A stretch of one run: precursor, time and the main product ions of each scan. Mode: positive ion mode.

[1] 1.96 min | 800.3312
541.2147[4%]
540.7135[10%]
540.2139[19%]
410.6552[5%]
410.1544[9%]
283.1057[3%]
281.0999[6%]
280.0968[100%]
261.1219[2%]

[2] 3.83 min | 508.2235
386.1608[5%]
267.1104[100%]
264.6031[14%]
264.1018[47%]

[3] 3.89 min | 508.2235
291.1445[5%]
267.1102[100%]
264.6036[19%]
264.1014[38%]

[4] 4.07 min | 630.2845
388.1706[5%]
386.6638[12%]
386.1618[27%]
265.1032[6%]
264.1016[100%]

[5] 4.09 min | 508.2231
386.1638[4%]
292.1279[5%]
291.1451[14%]
268.1145[3%]
267.1100[100%]
264.1015[44%]
245.1285[5%]

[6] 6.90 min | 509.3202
283.1699[13%]
282.1672[100%]
251.1446[4%]
250.1412[26%]

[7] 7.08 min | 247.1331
247.1328[100%]
245.1300[26%]
154.0754[19%]
110.9750[28%]

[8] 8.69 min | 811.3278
426.1503[11%]
425.1512[48%]
411.1675[4%]
410.1659[23%]
409.1621[100%]
234.0652[4%]

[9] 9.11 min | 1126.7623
753.5164[2%]
752.5112[10%]
751.5089[26%]
394.2700[2%]
378.2651[2%]
377.2626[20%]
376.2594[100%]

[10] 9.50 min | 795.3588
795.3615[13%]
410.1786[21%]
409.1741[100%]

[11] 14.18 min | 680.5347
516.3983[8%]
515.8960[22%]
515.3939[35%]
354.2688[15%]
353.2660[100%]
351.2603[6%]
350.7595[25%]
350.2574[57%]
231.1431[11%]

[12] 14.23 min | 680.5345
516.3972[7%]
515.8965[19%]
515.3945[29%]
387.2418[2%]
354.2692[16%]
353.2656[100%]
351.2605[7%]
350.7593[28%]
350.2574[67%]
231.1424[13%]

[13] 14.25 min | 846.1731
681.0366[2%]
680.5352[3%]
516.8990[3%]
516.3981[10%]
515.8966[25%]
515.3948[46%]
351.2608[9%]
350.7597[41%]
350.2581[100%]

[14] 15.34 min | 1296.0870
1296.0862[32%]
1294.2476[4%]
1294.0929[19%]
1293.9104[5%]
1293.5878[26%]
1293.0844[20%]
1292.5730[10%]
978.9399[4%]
978.4354[12%]
977.9357[20%]
977.4329[18%]
975.9616[7%]
975.4557[10%]
974.9525[11%]
974.4277[3%]
661.2947[6%]
660.2905[35%]
659.7877[3%]
659.2874[100%]
654.3282[3%]
639.3134[3%]
638.3088[10%]
637.3055[20%]

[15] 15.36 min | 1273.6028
1273.6038[36%]
639.3130[6%]
638.3099[34%]
637.3064[100%]
582.2478[4%]
581.2432[15%]

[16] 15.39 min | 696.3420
659.2857[19%]
639.3141[4%]
638.3090[31%]
637.3053[100%]
582.2464[13%]
581.2449[44%]
526.1861[7%]
525.1819[22%]
469.1189[5%]
394.0894[5%]
393.0877[26%]
337.0246[23%]
239.0470[4%]
147.1162[8%]

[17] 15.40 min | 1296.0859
1296.0867[31%]
1294.1034[8%]
1293.6002[11%]
1293.0917[7%]
1292.5797[3%]
978.9385[5%]
978.4390[12%]
977.9363[21%]
977.4349[17%]
975.9590[4%]
975.4583[7%]
974.9550[5%]
661.2937[7%]
660.2913[35%]
659.7900[3%]
659.2878[100%]
638.3092[7%]
637.3065[17%]

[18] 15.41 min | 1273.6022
1273.6023[46%]
639.3113[6%]
638.3090[33%]
637.3058[100%]
582.2467[4%]
581.2434[15%]

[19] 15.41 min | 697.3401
660.2906[16%]
659.2855[54%]
639.3096[6%]
638.3074[38%]
637.3042[100%]
582.2466[15%]
581.2435[47%]
526.1848[6%]
525.1811[27%]
394.0909[6%]
393.0869[38%]
338.0293[4%]
337.0236[23%]
239.0473[6%]
147.1165[10%]

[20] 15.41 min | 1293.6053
1293.6013[18%]
1291.6331[3%]
1290.6287[2%]
978.9411[3%]
978.4377[8%]
977.9374[16%]
977.4351[18%]
975.9623[5%]
975.4589[9%]
974.9564[8%]
661.2950[5%]
660.2912[30%]
659.7908[3%]
659.2875[100%]
655.3367[2%]
654.3323[4%]
639.3118[3%]
638.3093[15%]
637.3057[37%]

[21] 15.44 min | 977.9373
977.9380[75%]
975.9579[5%]
975.4541[8%]
974.9531[8%]
974.4284[2%]
661.2932[8%]
660.2910[36%]
659.2870[100%]
655.3340[2%]
654.3306[5%]
638.3111[7%]
637.3050[16%]
581.2430[3%]

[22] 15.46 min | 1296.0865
1296.0852[34%]
1293.6038[7%]
978.9396[4%]
978.4370[14%]
977.9342[25%]
977.4344[22%]
975.4608[5%]
974.9546[4%]
661.2948[7%]
660.2899[35%]
659.7881[3%]
659.2858[100%]
638.3074[3%]
637.3058[9%]

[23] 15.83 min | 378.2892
378.2884[100%]
342.3077[17%]
341.3046[29%]
341.2357[19%]
323.2243[22%]
267.2685[20%]
245.1590[10%]
131.0006[27%]
112.0277[18%]
109.1008[8%]
95.0853[14%]
85.1006[14%]

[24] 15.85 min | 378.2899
378.2880[100%]
342.3096[16%]
341.3040[36%]
341.2366[16%]
323.2259[25%]
267.2679[28%]
131.0013[36%]
112.0276[23%]
95.0847[16%]

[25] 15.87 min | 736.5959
558.4451[5%]
557.9432[14%]
557.4407[20%]
382.3012[17%]
381.2973[100%]
379.2921[4%]
378.7914[16%]
378.2891[31%]
245.1575[4%]

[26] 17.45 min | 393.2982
393.2970[100%]
149.0229[11%]

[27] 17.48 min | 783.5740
414.2690[14%]
413.2660[52%]
395.3025[2%]
394.3005[24%]
393.2973[100%]
301.1412[7%]
195.0025[2%]

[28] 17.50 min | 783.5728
414.2697[13%]
413.2661[52%]
395.3028[2%]
394.3013[24%]
393.2975[100%]
301.1410[7%]
195.0039[2%]

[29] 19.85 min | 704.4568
704.4568[100%]
119.0854[4%]

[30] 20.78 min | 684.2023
684.2004[85%]
431.0858[7%]
430.0885[16%]
429.0880[40%]
418.9942[5%]
400.9825[14%]
361.0271[7%]
360.0278[18%]
359.0280[51%]
357.0679[8%]
356.0711[14%]
355.0692[43%]
343.0149[10%]
342.0202[20%]
341.0176[78%]
324.9882[7%]
299.0615[17%]
286.0108[5%]
285.0091[23%]
282.0521[7%]
281.0505[30%]
267.9979[8%]
266.9986[34%]
239.0950[23%]
225.0427[35%]
223.0639[13%]
222.0858[16%]
221.0838[74%]
208.0334[7%]
207.0319[39%]
167.0539[5%]
150.0461[5%]
149.0443[40%]
148.0658[8%]
147.0652[68%]
73.0463[100%]

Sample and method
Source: Burkholderia
Acquired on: impact
Run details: medium: LB; time: 24 h; extract: ethyl acetate
Project: Burkholderia trimethoprim LB
